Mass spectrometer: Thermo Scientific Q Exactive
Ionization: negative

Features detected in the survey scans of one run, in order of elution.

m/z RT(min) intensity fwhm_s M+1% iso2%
442.017 11.10 4.7e4 30 - -
78.937 11.12 6.3e4 4 - -
140.964 11.12 5.8e4 4 - -
135.045 11.14 1.1e5 8 - -
97.000 11.15 4.1e5 12 - -
165.021 11.15 6.2e4 206 - -
135.051 11.17 2.1e5 2 - -
138.980 11.17 1.7e5 3 - -
164.072 11.17 1.6e5 2 - -
144.067 11.17 1.0e5 2 - -
158.082 11.17 9.1e4 2 - -
172.098 11.17 7.5e4 5 - -
107.036 11.17 6.5e4 2 - -
135.045 11.22 9.5e4 5 - -
97.000 11.23 3.4e5 8 - -
402.995 11.23 6.7e4 25 - -
96.939 11.24 3.4e5 21 - -
138.980 11.25 1.1e5 3 - -
140.964 11.25 5.9e4 6 - -
78.937 11.25 5.0e4 6 - -
135.045 11.26 9.7e4 2 - -
132.086 11.27 4.7e4 49 - -
174.108 11.28 6.2e4 26 - -
482.961 11.29 2.2e5 22 - -
141.071 11.29 6.8e4 9 - -
106.041 11.30 3.1e5 2 - -
280.035 11.31 2.9e5 32 5 -
157.123 11.32 4.1e5 201 - -
126.905 11.32 2.8e5 17 - -
284.267 11.32 1.3e5 75 - -
122.985 11.32 4.5e4 36 - -
97.000 11.33 2.4e5 8 - -
135.045 11.33 1.0e5 5 - -
96.976 11.36 5.4e4 20 - -
119.076 11.37 2.9e5 2 - -
98.974 11.37 2.5e5 15 - -
164.072 11.37 1.7e5 2 - -
92.011 11.37 1.1e5 3 - -
122.025 11.37 1.1e5 26 - -
144.067 11.37 1.1e5 2 - -
